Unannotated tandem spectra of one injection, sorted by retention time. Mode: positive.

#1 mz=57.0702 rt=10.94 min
53.0026 = 100

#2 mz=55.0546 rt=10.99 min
51.0233 = 1 | 53.0026 = 19 | 53.0389 = 37 | 55.0546 = 100

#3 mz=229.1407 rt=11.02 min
82.9927 = 1 | 132.0717 = 1 | 183.1128 = 3 | 212.1645 = 5 | 229.1409 = 100

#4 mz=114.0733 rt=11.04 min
68.0496 = 2 | 71.0291 = 6 | 72.0808 = 8 | 72.9371 = 52 | 73.0468 = 22 | 79.0210 = 3 | 80.0344 = 3 | 86.0711 = 3 | 90.9477 = 35 | 91.0573 = 100 | 93.0366 = 2 | 108.9584 = 9

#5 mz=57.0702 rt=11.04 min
53.0026 = 100

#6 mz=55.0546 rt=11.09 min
51.0233 = 2 | 53.0026 = 18 | 53.0389 = 38 | 55.0546 = 100

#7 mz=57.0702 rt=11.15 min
53.0025 = 100

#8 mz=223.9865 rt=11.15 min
92.0776 = 2 | 92.0826 = 1 | 144.0023 = 3 | 145.0104 = 15 | 156.9972 = 2 | 177.9547 = 1 | 179.9782 = 1 | 180.0210 = 3 | 181.9761 = 43 | 199.0440 = 1 | 200.9725 = 1 | 223.9866 = 100

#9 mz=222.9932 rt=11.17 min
143.0119 = 1 | 144.0062 = 1 | 144.0166 = 7 | 145.0094 = 2 | 146.0136 = 7 | 179.9792 = 11 | 180.9826 = 34 | 199.9969 = 2 | 222.9929 = 100

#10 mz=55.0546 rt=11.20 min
51.0232 = 1 | 53.0026 = 18 | 53.0389 = 33 | 55.0546 = 100

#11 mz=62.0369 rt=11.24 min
52.5556 = 5 | 57.8997 = 5 | 59.5213 = 5 | 60.5074 = 5 | 62.0369 = 100

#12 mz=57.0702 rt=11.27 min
53.0025 = 100

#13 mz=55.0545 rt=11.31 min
51.0234 = 2 | 52.2370 = 1 | 53.0026 = 20 | 53.0389 = 41 | 55.0545 = 100

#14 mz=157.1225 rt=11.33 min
56.9651 = 2 | 70.0652 = 2 | 74.9375 = 27 | 92.9481 = 13 | 110.9586 = 3 | 113.1072 = 7 | 115.9641 = 100 | 133.9747 = 48 | 157.1215 = 3

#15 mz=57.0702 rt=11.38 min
53.0026 = 100

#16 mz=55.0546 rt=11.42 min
51.0234 = 2 | 53.0026 = 18 | 53.0389 = 39 | 55.0545 = 100

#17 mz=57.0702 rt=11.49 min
53.0026 = 100

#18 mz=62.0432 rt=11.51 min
57.0049 = 4 | 59.2602 = 4 | 59.5214 = 12 | 62.0433 = 100

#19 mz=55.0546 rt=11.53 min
50.0155 = 1 | 51.0233 = 2 | 53.0026 = 21 | 53.0389 = 40 | 55.0545 = 100

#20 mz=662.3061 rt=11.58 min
86.0963 = 4 | 104.1070 = 34 | 184.0734 = 100 | 258.1108 = 2 | 644.2950 = 4 | 662.3074 = 21

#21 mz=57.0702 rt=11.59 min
53.0026 = 100

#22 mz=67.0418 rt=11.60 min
54.8567 = 48 | 65.0388 = 100

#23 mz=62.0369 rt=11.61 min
59.5212 = 6 | 62.0369 = 100

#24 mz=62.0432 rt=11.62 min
55.9454 = 5 | 62.0433 = 100

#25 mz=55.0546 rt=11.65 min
53.0026 = 21 | 53.0390 = 39 | 55.0546 = 100

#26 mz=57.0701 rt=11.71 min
53.0026 = 100

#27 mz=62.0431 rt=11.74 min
59.5214 = 7 | 62.0432 = 100

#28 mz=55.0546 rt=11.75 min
51.0233 = 1 | 53.0025 = 19 | 53.0389 = 39 | 55.0545 = 100

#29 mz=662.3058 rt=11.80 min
86.0964 = 5 | 104.1070 = 40 | 184.0734 = 100 | 258.1105 = 4 | 644.2994 = 4 | 662.3068 = 31

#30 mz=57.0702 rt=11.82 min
53.0025 = 100

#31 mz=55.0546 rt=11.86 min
51.0233 = 2 | 53.0026 = 17 | 53.0389 = 40 | 55.0545 = 100

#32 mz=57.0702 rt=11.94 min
53.0026 = 100

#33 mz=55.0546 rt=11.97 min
51.0233 = 3 | 53.0026 = 15 | 53.0390 = 38 | 55.0546 = 100

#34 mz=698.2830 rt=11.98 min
86.0964 = 5 | 104.1070 = 29 | 184.0733 = 100 | 258.1103 = 4 | 662.3026 = 2 | 680.2683 = 3 | 698.2835 = 16

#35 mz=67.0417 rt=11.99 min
52.9136 = 32 | 53.0024 = 41 | 65.0389 = 100

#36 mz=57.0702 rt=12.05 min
53.0026 = 100

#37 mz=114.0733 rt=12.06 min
68.0497 = 5 | 69.0701 = 2 | 71.0292 = 22 | 72.0809 = 14 | 72.9372 = 65 | 73.0468 = 23 | 80.0344 = 10 | 86.0603 = 3 | 86.0711 = 5 | 90.9477 = 42 | 91.0011 = 3 | 91.0574 = 100 | 104.0822 = 2 | 108.9583 = 12

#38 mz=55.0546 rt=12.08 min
51.0234 = 2 | 53.0026 = 20 | 53.0389 = 36 | 55.0546 = 100

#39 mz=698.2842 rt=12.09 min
86.0963 = 5 | 104.1070 = 26 | 184.0734 = 100 | 258.1103 = 4 | 447.2359 = 5 | 571.2309 = 4 | 630.3044 = 3 | 680.2666 = 2 | 698.2844 = 14

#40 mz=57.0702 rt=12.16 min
53.0026 = 100

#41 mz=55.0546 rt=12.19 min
51.0233 = 2 | 53.0026 = 19 | 53.0390 = 43 | 55.0546 = 100

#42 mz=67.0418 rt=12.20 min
53.0025 = 56 | 59.1104 = 41 | 65.0388 = 100

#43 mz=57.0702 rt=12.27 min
53.0026 = 100

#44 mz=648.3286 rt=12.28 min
86.0965 = 5 | 104.1070 = 38 | 184.0734 = 100 | 185.0774 = 5 | 186.0778 = 3 | 258.1107 = 2 | 594.3427 = 2 | 630.3044 = 3 | 648.3268 = 21

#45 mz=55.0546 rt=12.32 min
53.0026 = 20 | 53.0390 = 40 | 55.0546 = 100

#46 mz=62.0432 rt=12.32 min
51.1263 = 4 | 59.5213 = 6 | 62.0433 = 100

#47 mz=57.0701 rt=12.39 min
53.0026 = 100

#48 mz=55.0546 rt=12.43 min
51.0234 = 2 | 53.0026 = 20 | 53.0389 = 39 | 55.0546 = 100

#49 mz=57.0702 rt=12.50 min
53.0026 = 100

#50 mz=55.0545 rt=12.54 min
52.7243 = 1 | 53.0026 = 17 | 53.0138 = 2 | 53.0389 = 36 | 55.0546 = 100

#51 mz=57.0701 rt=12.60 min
53.0027 = 100

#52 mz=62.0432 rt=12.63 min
51.3886 = 4 | 57.9293 = 4 | 59.5212 = 4 | 62.0433 = 100

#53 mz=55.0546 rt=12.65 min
51.0232 = 2 | 53.0026 = 18 | 53.0390 = 43 | 55.0546 = 100

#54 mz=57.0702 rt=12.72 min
53.0025 = 100

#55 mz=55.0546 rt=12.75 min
51.0235 = 2 | 51.9990 = 1 | 53.0026 = 17 | 53.0389 = 37 | 55.0546 = 100

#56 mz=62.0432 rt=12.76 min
59.5213 = 9 | 59.8507 = 4 | 62.0432 = 100

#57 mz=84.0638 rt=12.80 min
56.0498 = 100 | 57.2957 = 14 | 60.4733 = 16

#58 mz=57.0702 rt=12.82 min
53.0026 = 100

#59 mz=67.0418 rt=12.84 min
53.0025 = 39 | 54.2191 = 32 | 65.0387 = 100

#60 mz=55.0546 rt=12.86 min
53.0025 = 18 | 53.0389 = 38 | 55.0546 = 100

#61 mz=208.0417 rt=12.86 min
64.0912 = 1 | 106.0672 = 1 | 142.0732 = 11 | 170.0681 = 17 | 171.0761 = 17 | 173.8151 = 1 | 190.1064 = 2 | 208.0418 = 100

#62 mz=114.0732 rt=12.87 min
68.0496 = 4 | 71.0292 = 24 | 72.0809 = 14 | 72.9372 = 62 | 73.0469 = 22 | 73.0649 = 3 | 80.0344 = 10 | 86.0601 = 2 | 86.0714 = 5 | 90.9477 = 41 | 91.0574 = 100 | 92.0524 = 2 | 92.0814 = 2 | 108.9583 = 11

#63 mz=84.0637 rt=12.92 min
56.0498 = 100 | 72.0280 = 19 | 76.0900 = 22

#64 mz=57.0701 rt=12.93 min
53.0026 = 100

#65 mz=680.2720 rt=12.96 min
86.0964 = 4 | 104.1069 = 30 | 184.0733 = 100 | 258.1100 = 2 | 662.2610 = 2 | 680.2722 = 19

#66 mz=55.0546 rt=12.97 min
53.0026 = 18 | 53.0389 = 43 | 55.0545 = 100

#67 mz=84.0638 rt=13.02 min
56.0498 = 100 | 75.9770 = 18

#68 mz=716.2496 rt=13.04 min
86.0963 = 4 | 104.1070 = 25 | 184.0734 = 100 | 680.2744 = 2 | 716.2491 = 13

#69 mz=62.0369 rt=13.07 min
53.2696 = 6 | 59.6929 = 6 | 62.0369 = 100

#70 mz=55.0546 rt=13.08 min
50.9406 = 1 | 51.0235 = 1 | 51.4468 = 1 | 53.0025 = 16 | 53.0389 = 37 | 55.0546 = 100

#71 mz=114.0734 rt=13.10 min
55.0546 = 2 | 68.0496 = 2 | 71.0292 = 6 | 72.0808 = 11 | 72.9372 = 100 | 73.0468 = 16 | 80.0343 = 4 | 86.0713 = 3 | 90.9477 = 62 | 91.0574 = 74 | 93.0367 = 2 | 108.9583 = 15

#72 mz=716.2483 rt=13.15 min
86.0964 = 4 | 104.1070 = 30 | 184.0733 = 100 | 258.1096 = 3 | 680.2729 = 3 | 716.2480 = 15

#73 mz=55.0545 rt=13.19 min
50.2310 = 2 | 50.3381 = 2 | 53.0026 = 20 | 53.0389 = 36 | 55.0546 = 100

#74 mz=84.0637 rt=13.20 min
56.0499 = 100 | 62.0056 = 16 | 69.0575 = 17

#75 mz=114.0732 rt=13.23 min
72.0808 = 2 | 72.9371 = 100 | 73.0468 = 4 | 90.9477 = 64 | 91.0573 = 17 | 108.9583 = 16

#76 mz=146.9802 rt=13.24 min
64.9274 = 15 | 91.0541 = 3 | 105.0700 = 4 | 105.9537 = 5 | 119.0852 = 5 | 123.9644 = 100 | 124.0149 = 4 | 146.9803 = 4

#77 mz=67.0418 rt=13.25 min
53.0025 = 43 | 65.0387 = 100

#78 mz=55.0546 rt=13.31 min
51.9923 = 2 | 53.0026 = 14 | 53.0389 = 37 | 55.0546 = 100

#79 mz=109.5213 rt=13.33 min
72.9372 = 3 | 77.9985 = 3 | 86.0063 = 3 | 87.0040 = 100 | 90.9476 = 3 | 96.0093 = 33

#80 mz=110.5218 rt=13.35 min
72.9371 = 5 | 77.9987 = 4 | 87.0041 = 100 | 88.0042 = 34 | 90.9476 = 4 | 96.0093 = 22 | 97.0095 = 36 | 106.0149 = 4 | 108.0274 = 3

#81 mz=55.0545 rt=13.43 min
50.0705 = 4 | 53.0025 = 16 | 53.0389 = 39 | 55.0546 = 100

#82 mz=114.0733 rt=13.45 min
72.0808 = 3 | 72.9371 = 100 | 73.0468 = 5 | 90.9476 = 62 | 91.0573 = 20 | 108.9582 = 16

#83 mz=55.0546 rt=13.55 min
53.0026 = 16 | 53.0389 = 36 | 55.0546 = 100

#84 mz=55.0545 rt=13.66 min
51.0233 = 2 | 53.0026 = 14 | 53.0046 = 3 | 53.0389 = 36 | 53.1063 = 2 | 55.0546 = 100

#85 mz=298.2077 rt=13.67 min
57.0701 = 3 | 72.0808 = 5 | 81.0698 = 2 | 83.0854 = 2 | 95.0855 = 3 | 184.0734 = 11 | 240.0995 = 3 | 256.2634 = 14 | 257.2667 = 100

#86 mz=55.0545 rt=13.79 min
53.0025 = 17 | 53.0390 = 36 | 55.0546 = 100

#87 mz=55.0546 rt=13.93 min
51.0233 = 2 | 53.0025 = 16 | 53.0140 = 3 | 53.0389 = 32 | 55.0546 = 100

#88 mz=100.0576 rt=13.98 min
59.0314 = 14 | 61.0107 = 12 | 62.9899 = 7 | 75.0261 = 12 | 77.0052 = 2 | 77.0417 = 100 | 79.0210 = 21 | 81.0001 = 10 | 93.0366 = 44 | 95.0159 = 7 | 95.0521 = 2 | 96.9951 = 5 | 97.0093 = 2 | 100.0577 = 16

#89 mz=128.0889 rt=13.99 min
59.0314 = 5 | 62.9900 = 14 | 75.0261 = 5 | 77.0417 = 100 | 79.0208 = 6 | 81.0003 = 18 | 82.0650 = 3 | 93.0366 = 36 | 96.9951 = 8 | 100.0577 = 3 | 105.0731 = 98 | 111.0918 = 13 | 123.0837 = 4 | 128.0895 = 7

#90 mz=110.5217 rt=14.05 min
70.0652 = 3 | 72.9372 = 4 | 77.9986 = 4 | 87.0040 = 100 | 88.0042 = 35 | 90.9476 = 3 | 96.0093 = 25 | 97.0096 = 44 | 106.0150 = 5 | 108.0275 = 3

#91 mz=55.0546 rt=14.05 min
53.0025 = 21 | 53.0390 = 36 | 55.0546 = 100

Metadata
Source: Homo sapiens
Material: serum
Method: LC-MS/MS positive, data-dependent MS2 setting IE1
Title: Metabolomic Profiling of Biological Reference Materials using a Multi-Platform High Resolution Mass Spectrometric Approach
